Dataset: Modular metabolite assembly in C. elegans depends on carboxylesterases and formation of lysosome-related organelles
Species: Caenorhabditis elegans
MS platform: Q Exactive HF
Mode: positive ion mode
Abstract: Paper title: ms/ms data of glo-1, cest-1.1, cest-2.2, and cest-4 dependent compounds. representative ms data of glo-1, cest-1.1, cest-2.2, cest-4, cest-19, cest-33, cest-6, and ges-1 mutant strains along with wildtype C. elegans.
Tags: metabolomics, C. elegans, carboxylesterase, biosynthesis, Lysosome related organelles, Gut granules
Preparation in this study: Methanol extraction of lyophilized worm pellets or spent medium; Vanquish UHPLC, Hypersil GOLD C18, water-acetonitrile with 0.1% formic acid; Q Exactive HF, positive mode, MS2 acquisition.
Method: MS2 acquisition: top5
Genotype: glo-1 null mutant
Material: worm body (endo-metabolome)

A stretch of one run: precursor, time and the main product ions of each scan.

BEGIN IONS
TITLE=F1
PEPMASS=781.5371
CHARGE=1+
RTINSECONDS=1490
545.3243 100
425.2300 28
781.5345 27
477.2608 17
257.0779 15
357.1679 10
272.1024 9
407.2183 8
218.0558 6
529.2912 5
519.3079 5
271.0946 5
763.5347 5
325.1405 5
531.3084 4
219.0642 4
627.3991 3
243.0627 3
547.3027 3
505.2893 3
685.2189 3
244.0914 3
END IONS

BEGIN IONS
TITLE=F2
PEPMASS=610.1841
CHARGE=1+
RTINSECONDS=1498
355.0702 100
285.0098 92
73.0474 68
91.0579 68
299.0618 53
239.0951 48
221.0845 31
167.0556 25
149.0451 22
418.9955 17
344.9765 14
281.0511 11
400.9846 10
225.0430 7
415.0370 6
268.9785 6
303.0203 4
266.9970 4
339.0388 3
373.0800 3
75.0266 2
359.0295 2
END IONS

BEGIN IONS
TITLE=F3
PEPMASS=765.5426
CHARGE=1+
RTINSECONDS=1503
765.5430 100
120.9669 10
257.0799 10
407.8374 8
226.7627 8
237.1954 8
426.3421 7
104.0741 7
80.0732 6
161.0943 6
65.8865 6
56.9078 5
END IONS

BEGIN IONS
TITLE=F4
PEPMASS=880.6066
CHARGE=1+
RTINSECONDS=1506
372.1419 100
289.0925 93
274.0686 59
454.2199 50
880.6073 6
862.5973 6
346.1273 4
370.1615 3
812.6225 3
332.1117 2
257.0676 2
848.5858 2
638.5553 2
340.1151 2
351.9737 2
235.2967 2
END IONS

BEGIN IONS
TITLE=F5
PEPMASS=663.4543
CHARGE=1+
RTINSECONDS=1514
495.2665 100
439.2034 43
551.3284 16
383.1407 7
57.0709 6
539.8311 1
178.7873 1
111.1252 1
END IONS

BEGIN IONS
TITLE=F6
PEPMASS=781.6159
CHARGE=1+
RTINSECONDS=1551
781.6172 100
285.0945 11
651.5540 11
92.0377 2
153.0529 1
710.8016 1
727.2604 1
356.1162 1
778.1553 1
517.7894 1
439.7619 1
END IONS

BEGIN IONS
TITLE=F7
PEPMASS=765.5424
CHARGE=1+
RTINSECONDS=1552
243.0629 100
733.5181 56
691.5078 45
765.5442 42
257.0790 16
256.0713 16
231.0630 15
270.0858 11
325.1424 11
242.0557 10
705.5201 9
255.0647 8
273.0724 8
214.0600 7
197.0571 7
546.7414 7
265.9184 7
269.0798 7
492.0693 6
420.3658 6
223.0597 6
80.9092 6
END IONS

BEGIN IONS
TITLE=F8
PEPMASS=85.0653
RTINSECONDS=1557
85.0654 100
67.0550 11
57.0706 10
77.0424 3
53.0488 2
END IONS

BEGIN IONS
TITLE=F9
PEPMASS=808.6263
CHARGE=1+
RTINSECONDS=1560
184.0735 100
808.6283 79
146.9819 39
86.0970 17
603.5430 7
470.3099 5
625.5140 4
597.0530 3
71.0669 2
123.1186 2
END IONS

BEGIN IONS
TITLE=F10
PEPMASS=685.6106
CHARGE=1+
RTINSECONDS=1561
685.6117 100
73.0475 21
91.0579 18
360.0276 14
361.0278 11
359.0290 11
167.0562 8
149.0456 8
342.0227 5
595.3764 5
273.3374 5
566.2691 5
140.1342 5
380.4223 5
112.0451 5
END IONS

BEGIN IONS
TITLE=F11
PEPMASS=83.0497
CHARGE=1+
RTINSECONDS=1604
83.0498 100
55.0551 50
53.0395 2
55.0187 1
END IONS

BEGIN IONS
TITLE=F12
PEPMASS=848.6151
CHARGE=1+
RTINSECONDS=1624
848.6170 100
146.9822 57
244.0961 23
86.0973 19
816.5859 17
303.1092 15
665.4548 13
768.9011 7
146.0340 6
93.9811 5
73.0772 4
END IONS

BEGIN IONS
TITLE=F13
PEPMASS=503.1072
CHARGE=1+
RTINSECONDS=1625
299.0618 100
167.0555 35
149.0447 33
344.9771 26
281.0508 25
91.0579 25
73.0474 25
239.0959 8
221.0849 6
359.0289 6
421.8835 4
220.2309 4
END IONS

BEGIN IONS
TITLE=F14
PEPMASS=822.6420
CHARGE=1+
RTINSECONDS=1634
822.6440 100
146.9819 53
184.0734 49
86.0972 20
639.5334 9
617.5582 8
490.5096 7
243.7791 6
106.0815 6
470.3086 6
242.1287 5
435.4745 5
60.0822 5
126.0623 5
68.0230 4
120.0493 4
END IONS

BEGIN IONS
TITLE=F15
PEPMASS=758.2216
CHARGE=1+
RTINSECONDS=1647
299.0618 100
359.0293 64
239.0945 38
91.0579 38
167.0556 37
73.0475 33
149.0451 33
344.9770 27
225.0441 24
281.0516 18
355.0699 16
285.0100 16
341.0175 14
221.0849 11
415.0394 8
276.9511 5
97.9622 5
61.8885 4
END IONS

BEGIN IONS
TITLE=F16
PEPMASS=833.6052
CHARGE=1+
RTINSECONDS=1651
243.0627 100
801.5803 72
759.5677 49
833.6093 33
773.5834 20
257.0786 19
242.0559 19
231.0639 18
256.0702 14
205.0484 12
241.0480 11
273.0756 8
325.1425 8
449.9882 7
430.2716 7
197.0795 7
403.9981 6
395.8672 6
324.1342 6
168.8540 6
END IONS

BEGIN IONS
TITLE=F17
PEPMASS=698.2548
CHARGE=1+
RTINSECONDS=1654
239.0950 100
225.0433 91
221.0845 70
299.0620 65
167.0556 56
149.0451 51
73.0474 23
91.0580 20
295.1037 13
281.0519 12
227.0227 10
285.0102 7
355.0705 4
313.1135 4
608.8660 3
369.1227 3
327.1367 3
75.0269 3
END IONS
